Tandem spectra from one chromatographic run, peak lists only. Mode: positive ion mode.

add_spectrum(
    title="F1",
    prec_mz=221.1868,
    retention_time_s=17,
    mass=[89.076, 104.107, 116.066, 131.074, 162.934, 162.957, 167.119, 186.986],
    intensity=[11, 100, 12, 9, 12, 55, 13, 15]
)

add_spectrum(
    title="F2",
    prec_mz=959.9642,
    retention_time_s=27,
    mass=[137.045, 159.027, 184.077, 262.926, 288.124, 307.044, 328.936, 423.991, 431.034, 499.031, 505.967, 634.002, 660.598, 720.918, 921.998, 924.963, 958.054, 959.970],
    intensity=[15, 9, 11, 9, 13, 8, 11, 16, 8, 9, 9, 11, 9, 8, 12, 8, 12, 100]
)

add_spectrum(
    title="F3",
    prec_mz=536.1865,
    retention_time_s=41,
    mass=[136.061, 137.047, 138.044, 138.063, 149.059, 268.105, 269.108, 270.103, 305.030, 515.203],
    intensity=[29, 81, 6, 6, 5, 100, 14, 10, 4, 7]
)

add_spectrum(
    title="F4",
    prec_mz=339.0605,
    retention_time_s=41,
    mass=[97.028, 112.034, 112.047, 113.034, 134.960, 161.010, 190.969, 207.113, 214.129, 222.039, 227.040, 237.973, 278.086, 301.939, 319.060, 332.227, 337.110, 337.207],
    intensity=[100, 7, 14, 11, 5, 5, 5, 5, 6, 9, 11, 6, 8, 6, 6, 5, 55, 7]
)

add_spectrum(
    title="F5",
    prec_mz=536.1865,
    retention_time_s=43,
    mass=[136.062, 137.046, 138.050, 268.105, 269.090, 270.091],
    intensity=[55, 61, 5, 100, 16, 5]
)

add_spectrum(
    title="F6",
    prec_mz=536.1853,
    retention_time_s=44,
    mass=[136.062, 137.046, 268.103, 269.093],
    intensity=[45, 62, 100, 15]
)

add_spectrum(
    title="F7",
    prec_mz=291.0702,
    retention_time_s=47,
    mass=[84.080, 87.032, 116.070, 129.100, 130.042, 159.026, 162.066, 163.005, 174.026, 215.140, 230.147, 244.135, 261.004, 262.908, 269.053, 276.145, 287.057, 291.067],
    intensity=[5, 7, 15, 9, 5, 100, 6, 10, 8, 7, 14, 7, 7, 8, 6, 13, 5, 58]
)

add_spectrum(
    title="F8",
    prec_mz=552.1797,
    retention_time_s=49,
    mass=[112.050, 137.044, 151.974, 152.056, 153.062, 284.098, 285.104, 422.098],
    intensity=[12, 4, 4, 100, 13, 68, 10, 5]
)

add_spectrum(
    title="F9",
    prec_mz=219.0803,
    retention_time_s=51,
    mass=[84.043, 84.956, 99.027, 112.039, 116.057, 130.998, 131.969, 132.103, 162.024, 174.090, 175.051, 175.098, 185.031, 198.095, 200.096, 202.052, 219.083],
    intensity=[11, 12, 10, 11, 26, 16, 11, 15, 22, 13, 24, 17, 7, 10, 27, 18, 100]
)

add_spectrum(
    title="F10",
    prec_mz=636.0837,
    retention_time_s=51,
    mass=[136.062, 137.032, 137.064, 222.052, 256.962, 289.025, 290.016, 353.029, 364.803, 386.983, 408.874, 431.381, 449.056, 453.161, 538.862, 621.912, 629.445, 636.089],
    intensity=[100, 7, 26, 10, 9, 12, 8, 9, 6, 6, 6, 10, 6, 9, 8, 6, 8, 82]
)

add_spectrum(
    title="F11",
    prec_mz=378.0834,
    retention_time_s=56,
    mass=[113.003, 136.930, 152.054, 153.059, 156.923, 163.060, 169.015, 193.114, 244.028, 254.977, 284.953, 292.923, 314.156, 333.175, 354.206, 355.190, 375.052, 376.094],
    intensity=[9, 8, 100, 21, 12, 14, 11, 11, 10, 12, 11, 14, 10, 8, 11, 9, 9, 13]
)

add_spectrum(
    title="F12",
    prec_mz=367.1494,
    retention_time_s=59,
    mass=[103.039, 132.080, 142.064, 167.074, 180.083, 182.061, 184.073, 188.069, 200.992, 202.091, 230.092, 234.906, 247.101, 276.123, 296.097, 324.070, 365.178, 367.149],
    intensity=[12, 11, 13, 22, 13, 12, 27, 53, 13, 16, 19, 11, 19, 16, 10, 12, 11, 100]
)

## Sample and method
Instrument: maXis
Sample: run type: pooled QC
Project: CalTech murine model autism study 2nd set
